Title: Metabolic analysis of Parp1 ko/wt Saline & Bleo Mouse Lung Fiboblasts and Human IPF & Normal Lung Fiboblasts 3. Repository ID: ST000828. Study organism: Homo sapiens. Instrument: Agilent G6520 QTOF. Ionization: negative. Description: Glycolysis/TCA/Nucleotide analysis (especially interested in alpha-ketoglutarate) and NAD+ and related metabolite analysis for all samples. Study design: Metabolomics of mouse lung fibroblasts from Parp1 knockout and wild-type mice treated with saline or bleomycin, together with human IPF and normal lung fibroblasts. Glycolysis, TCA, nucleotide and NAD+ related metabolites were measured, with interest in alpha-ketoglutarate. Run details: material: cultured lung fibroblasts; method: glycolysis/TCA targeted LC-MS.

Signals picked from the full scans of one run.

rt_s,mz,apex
1992,325.181,5.1e2
1992,756.984,5.0e2
1993,347.009,7.5e2
1993,357.932,6.9e2
1993,481.966,5.3e2
1993,711.963,5.1e2
1994,177.037,9.4e2
1994,183.005,7.8e2
1994,174.988,7.8e2
1994,242.175,7.3e2
1994,195.031,6.7e2
1994,330.916,6.5e2
1994,347.087,6.3e2
1994,286.105,6.2e2
1995,299.005,8.9e2
1995,250.038,8.9e2
1995,152.932,8.3e2
1996,435.082,8.8e2
1996,271.087,8.3e2
1996,271.154,6.0e2
1996,388.131,5.2e2
1997,316.061,6.5e2
1998,325.010,8.9e2
1998,449.099,5.1e2
1998,297.152,5.1e2
1999,174.954,7.2e2
1999,269.247,6.7e2
2000,262.065,7.0e2
2000,298.999,6.9e2
2000,249.155,5.5e2
2000,279.235,5.2e2
2001,199.167,8.7e2
2001,150.936,6.8e2
2001,279.227,5.5e2
2002,173.954,5.4e2
2003,450.102,5.2e2
2004,276.049,5.2e2
2004,138.890,4.9e2
2006,311.168,8.6e2
2006,196.901,8.1e2
2006,257.236,6.3e2
2007,1036.045,6.1e2
2007,449.095,5.0e2
2008,709.951,4.9e2
2009,183.002,7.4e2
2009,250.043,6.3e2
2009,272.883,6.2e2
2009,339.023,6.1e2
2009,608.603,5.3e2
2009,724.098,5.3e2
2010,357.928,1.1e3
2010,262.061,9.4e2
2010,223.021,9.2e2
2010,1080.012,4.9e2
2013,303.233,6.1e2
2013,286.101,5.8e2
2013,158.082,5.6e2
2013,723.486,5.0e2
2014,269.243,7.3e2
2014,271.154,5.4e2
2014,341.000,5.0e2
2014,249.970,5.0e2
2015,232.921,7.0e2
2015,209.065,6.2e2
2015,347.083,5.7e2
2015,312.906,5.0e2
2016,1031.014,1.0e3
2016,183.005,6.1e2
2016,725.993,5.7e2
2016,968.995,5.4e2
2016,994.036,5.2e2
2017,1006.958,5.5e2
2017,197.061,5.3e2
2018,265.148,6.8e2
2020,195.030,7.1e2
2020,609.946,5.0e2
2021,232.925,1.1e3
2021,258.919,1.0e3
2021,417.073,8.2e2
2022,299.002,9.2e2
2022,250.040,7.5e2
2022,449.095,6.6e2
2022,92.927,6.2e2
2023,796.026,8.2e2
2023,187.096,6.7e2
2023,339.033,5.8e2
2024,305.016,1.1e3
2024,1062.017,8.9e2
2024,209.070,8.1e2
2024,176.896,7.3e2
2024,242.173,5.8e2
2025,196.900,5.5e2
2026,225.077,8.7e2
2026,286.907,5.0e2
2026,134.999,4.9e2
2027,157.083,6.4e2
2028,192.956,6.2e2
2029,118.968,5.1e2
2030,329.091,7.9e2
2031,195.035,6.6e2
